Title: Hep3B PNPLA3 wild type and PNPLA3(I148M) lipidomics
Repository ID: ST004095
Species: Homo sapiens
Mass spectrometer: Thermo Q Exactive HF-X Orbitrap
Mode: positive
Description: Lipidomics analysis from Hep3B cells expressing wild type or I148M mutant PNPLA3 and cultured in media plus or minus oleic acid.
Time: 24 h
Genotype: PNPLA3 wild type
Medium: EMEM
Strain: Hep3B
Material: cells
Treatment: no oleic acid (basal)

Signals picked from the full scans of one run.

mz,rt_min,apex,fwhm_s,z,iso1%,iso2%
794.5676,14.98,1.7e6,7,1,55,-
821.6513,15.00,2.3e6,10,-,-,-
672.5257,15.00,8.6e5,271,-,-,-
1337.8672,15.01,1.7e6,7,1,77,-
631.5660,15.01,1.2e6,9,1,58,-
537.5356,15.01,7.3e5,277,-,-,-
1354.8942,15.03,1.1e6,7,1,85,43
1180.7759,15.03,5.5e5,13,1,74,-
829.6826,15.06,1.7e6,11,1,66,-
635.4882,15.06,1.3e6,11,-,-,-
1339.8748,15.06,7.3e5,6,-,-,-
1160.0025,15.07,6.3e6,5,1,73,30
607.4698,15.07,4.2e6,6,1,40,12
1281.8408,15.07,3.8e6,6,1,94,33
1150.7829,15.07,3.0e6,5,1,58,30
762.6561,15.07,6.8e5,18,1,36,-
527.4349,15.07,6.7e5,275,-,-,-
1175.9776,15.07,5.6e5,4,1,83,-
1181.0630,15.09,6.3e6,5,1,76,37
1155.0470,15.09,2.9e6,5,1,75,31
848.6132,15.09,1.0e6,10,1,60,-
834.6012,15.09,8.5e5,13,-,-,-
214.4294,15.09,7.3e5,14,-,-,-
1207.0783,15.10,5.2e6,7,1,88,44
1201.9927,15.10,1.0e6,9,1,93,-
1090.7595,15.10,9.9e5,6,1,66,-
679.4822,15.10,7.4e5,9,-,-,-
663.4537,15.12,3.2e6,31,1,50,12
1125.7988,15.12,3.1e6,6,1,69,28
274.2739,15.12,2.6e6,366,-,-,-
595.5296,15.12,2.5e6,8,1,39,-
688.5870,15.12,2.0e6,7,-,-,-
1130.7533,15.12,2.0e6,6,1,66,31
680.4808,15.12,1.7e6,20,1,39,-
604.6022,15.12,1.1e6,7,1,57,-
214.4255,15.12,5.9e5,8,-,-,-
546.2850,15.12,5.8e5,13,-,-,-
1228.0089,15.13,1.0e6,10,1,88,41
265.2524,15.13,7.2e5,8,-,-,-
1233.0942,15.15,3.1e6,7,1,93,38
621.5452,15.15,1.7e6,8,1,53,-
367.3208,15.15,8.6e5,6,-,-,-
659.5010,15.16,7.2e6,8,1,43,16
1259.1098,15.16,1.1e6,7,1,99,51
1254.0228,15.16,9.2e5,6,1,77,36
756.5897,15.16,5.6e5,8,-,-,-
1264.0642,15.18,3.8e6,5,1,83,34
770.6498,15.18,9.0e5,7,1,50,-
850.6283,15.18,5.8e5,14,-,-,-
275.2774,15.18,5.4e5,62,-,-,-
341.3050,15.21,6.1e6,6,1,25,-
645.5442,15.21,4.7e6,6,1,43,11
1288.0655,15.21,2.7e6,5,1,86,43
1262.0500,15.21,1.7e6,7,1,84,-
361.2735,15.21,1.5e6,5,1,27,-
972.7347,15.21,1.3e6,7,1,59,19
627.5336,15.21,8.3e5,5,-,-,-
287.2367,15.21,7.8e5,5,-,-,-
820.5858,15.21,6.2e5,6,-,-,-
866.6632,15.22,2.5e6,44,1,53,-
846.6378,15.22,2.3e6,20,1,56,-
890.6635,15.22,1.4e6,19,1,58,-
1312.0660,15.22,1.3e6,5,1,100,57
824.6154,15.24,5.0e6,9,1,51,-
828.6476,15.24,4.6e6,32,1,54,18
836.6157,15.24,2.9e6,10,1,61,-
311.2579,15.24,6.4e5,12,-,-,-
1070.7017,15.24,5.6e5,7,1,75,-
719.5593,15.24,5.6e5,6,-,-,-
1164.7991,15.24,5.5e5,7,1,68,-
552.5714,15.25,2.9e6,7,1,46,10
826.6782,15.27,6.7e6,6,1,50,13
808.6663,15.27,2.8e6,6,1,47,16
730.5744,15.27,2.4e6,9,1,45,-
646.6125,15.27,1.1e6,6,1,34,-
574.5535,15.27,6.1e5,6,1,36,-
463.4483,15.27,5.3e5,6,-,-,-
825.6862,15.29,2.6e6,19,-,-,-
668.6173,15.29,1.1e6,65,-,-,-
849.6632,15.29,9.9e5,6,1,27,-
988.7296,15.29,9.2e5,6,1,69,31
693.5434,15.30,2.2e6,6,1,43,-
688.5874,15.30,2.1e6,6,1,53,-
709.5180,15.30,8.6e5,6,1,54,-
671.5609,15.30,5.3e5,6,-,-,-
708.6094,15.32,9.2e5,31,-,-,-
822.5996,15.35,1.0e6,9,1,55,-
760.6935,15.35,6.5e5,26,-,-,-
803.6353,15.37,5.5e6,35,1,31,7
749.6069,15.37,8.7e5,6,1,52,-
1006.8606,15.37,8.5e5,29,-,-,-
744.6480,15.37,7.9e5,6,-,-,-
707.6062,15.38,1.8e6,34,-,-,-
664.5880,15.40,1.2e6,12,-,-,-
892.6778,15.40,7.3e5,19,-,-,-
795.6366,15.40,5.8e5,23,1,43,-
946.7192,15.41,1.2e6,6,1,60,23
670.5464,15.41,8.2e5,9,-,-,-
685.5177,15.41,6.5e5,10,1,40,-
1156.7711,15.41,6.2e5,5,1,57,-
